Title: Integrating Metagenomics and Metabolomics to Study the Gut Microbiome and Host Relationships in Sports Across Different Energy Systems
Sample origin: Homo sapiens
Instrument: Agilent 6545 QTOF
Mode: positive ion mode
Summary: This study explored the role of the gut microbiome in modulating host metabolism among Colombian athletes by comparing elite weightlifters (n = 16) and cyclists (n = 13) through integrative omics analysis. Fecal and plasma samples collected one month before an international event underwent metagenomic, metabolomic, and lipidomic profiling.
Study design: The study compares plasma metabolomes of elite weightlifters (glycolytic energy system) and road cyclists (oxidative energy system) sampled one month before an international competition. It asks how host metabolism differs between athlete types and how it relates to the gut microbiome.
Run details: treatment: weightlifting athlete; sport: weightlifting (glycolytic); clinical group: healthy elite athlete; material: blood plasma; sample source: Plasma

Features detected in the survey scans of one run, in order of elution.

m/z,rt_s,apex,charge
881.555,519,2.8e3,1
471.271,519,2.7e3,-
980.452,519,2.6e3,-
1089.178,519,2.5e3,-
1050.405,519,2.4e3,-
882.453,519,2.2e3,-
1000.621,519,2.2e3,-
1083.928,519,2.0e3,-
984.261,519,2.0e3,-
979.276,519,1.9e3,-
982.609,519,1.8e3,-
971.492,519,1.6e3,3
1021.526,519,1.6e3,-
1080.927,519,1.5e3,-
965.992,519,1.5e3,-
985.492,519,1.4e3,3
977.831,519,1.4e3,3
944.468,519,1.3e3,-
881.954,520,7.9e3,-
881.853,520,7.6e3,2
1086.111,520,6.9e3,2
881.650,520,4.8e3,2
869.247,520,4.1e3,-
1088.804,520,3.8e3,-
416.215,520,3.6e3,-
633.256,520,3.5e3,-
1000.510,520,3.5e3,-
1088.927,520,2.9e3,2
982.274,520,2.8e3,-
869.347,520,2.7e3,-
702.341,520,2.4e3,1
1014.520,520,2.1e3,-
1092.672,520,2.0e3,-
1014.394,520,2.0e3,-
980.559,520,1.8e3,-
984.142,520,1.7e3,-
966.206,520,1.6e3,-
982.716,520,1.5e3,-
1000.737,520,1.5e3,-
966.108,520,1.4e3,-
1014.271,520,1.1e3,2
1050.285,520,1.1e3,-
869.145,521,4.2e3,-
81.938,521,4.1e3,-
965.159,521,3.7e3,-
1086.856,521,3.0e3,-
869.048,521,2.8e3,2
965.774,521,2.7e3,2
1089.050,521,2.6e3,2
1089.303,521,2.5e3,-
965.546,521,2.4e3,-
288.156,521,2.0e3,-
968.387,521,1.8e3,-
1050.161,521,1.7e3,2
1000.262,521,1.6e3,-
1000.841,521,1.4e3,-
868.846,521,1.4e3,-
1088.304,521,1.4e3,-
643.790,521,1.2e3,-
869.646,521,1.2e3,-
977.937,521,1.2e3,-
971.744,521,1.2e3,-
966.165,522,5.3e3,-
1073.297,522,3.3e3,2
1092.797,522,2.7e3,-
869.447,522,2.7e3,-
954.267,522,2.7e3,-
1073.927,522,2.7e3,-
1086.974,522,2.4e3,-
1050.037,522,1.9e3,2
1092.548,522,1.6e3,-
954.597,522,1.4e3,-
868.753,522,1.3e3,-
954.045,522,1.3e3,3
1083.679,522,1.2e3,2
1000.286,522,1.1e3,-
1086.365,523,7.0e3,-
1073.549,523,5.2e3,-
106.086,523,4.9e3,-
373.274,523,4.0e3,-
1073.172,523,2.9e3,2
538.351,523,1.4e3,-
1091.048,523,1.2e3,-
1000.634,523,1.1e3,-
1073.424,524,4.6e3,-
954.152,524,1.8e3,3
971.379,524,1.6e3,2
84.937,524,1.3e3,-
1096.562,524,1.3e3,2
1083.804,524,1.2e3,-
122.054,525,1.6e3,-
236.238,526,2.9e3,-
244.263,526,2.4e3,-
868.954,527,1.7e3,-
121.039,528,2.4e3,-
1096.434,528,1.5e3,-
1096.677,528,1.2e3,-
1094.428,528,1.1e3,-
93.034,529,2.9e3,-
966.947,529,1.6e3,-
1087.976,529,1.4e3,-
177.055,529,1.1e3,-
1087.687,530,8.1e3,-
1071.680,530,3.4e3,-
1071.802,530,2.3e3,-
966.387,530,2.3e3,3
200.237,530,2.0e3,-
102.947,530,1.3e3,-
1094.186,530,1.2e3,-
1071.055,531,5.7e3,2
966.501,531,3.8e3,-
1087.487,531,2.4e3,3
1087.610,531,2.2e3,3
966.834,531,2.1e3,-
109.101,531,1.8e3,-
952.605,531,1.6e3,-
1071.305,532,7.5e3,-
1071.180,532,5.8e3,1
1070.928,532,3.4e3,2
440.277,532,2.8e3,-
966.611,532,2.7e3,-
456.332,532,2.5e3,1
237.150,532,1.6e3,-
1071.360,532,1.5e3,-
1070.802,532,1.4e3,-
107.086,532,1.4e3,-
1058.798,532,1.3e3,-
1071.240,532,1.2e3,-
472.303,533,6.6e3,1
339.269,533,2.2e3,-
450.321,533,1.9e3,-
333.113,533,1.3e3,-
133.102,533,1.2e3,-
1058.547,533,1.2e3,-
952.382,534,1.6e3,-
99.959,534,1.2e3,-
357.278,535,1.7e3,-
1073.681,535,1.6e3,-
135.080,535,1.3e3,-
123.117,535,1.3e3,-
270.280,536,4.5e3,-
332.299,536,2.2e3,-
223.005,536,1.4e3,-
250.029,536,1.3e3,-
118.098,536,1.2e3,-
90.903,536,1.1e3,-
235.005,537,4.2e3,-
718.780,537,1.8e3,-
338.343,537,1.2e3,-
332.317,538,3.2e3,1
1082.938,538,2.5e3,-
209.154,538,2.4e3,-
1066.680,538,1.6e3,2
585.375,538,1.3e3,-
1082.681,538,1.3e3,2
288.254,539,2.3e3,-
1083.059,539,2.0e3,-
1083.308,539,1.6e3,-
243.006,539,1.1e3,-
1066.804,539,1.6e3,-
263.081,539,1.3e3,-
272.259,540,2.3e3,-
1067.057,540,1.8e3,-
1085.939,540,1.4e3,-
55.935,541,2.7e3,-
1066.932,541,1.8e3,-
1087.804,541,1.3e3,-
214.253,542,4.9e3,-
1082.811,542,1.5e3,-
1083.070,543,1.5e3,-
77.039,544,2.2e3,-
412.307,544,2.0e3,-
67.998,546,1.5e3,-
432.312,547,4.8e3,-
450.322,547,3.3e3,-
106.942,548,1.9e3,-
258.280,548,1.3e3,-
356.279,550,6.4e3,1
106.086,550,5.6e3,-
332.297,550,3.6e3,-
392.278,550,1.8e3,-
102.092,550,1.6e3,-
286.274,551,3.1e3,-
268.263,551,2.0e3,-
212.238,551,1.4e3,-
1086.038,551,1.3e3,-
97.952,551,1.2e3,-
287.278,551,1.1e3,-
388.306,552,2.7e3,-
262.254,553,8.1e3,-
251.128,553,6.7e3,-
153.055,553,4.9e3,-
139.039,553,3.0e3,-
263.257,553,2.6e3,-
339.102,553,1.4e3,-
365.173,553,1.3e3,-
223.132,553,1.3e3,-
135.044,554,6.0e3,-
378.241,554,4.4e3,1
346.009,554,1.6e3,-
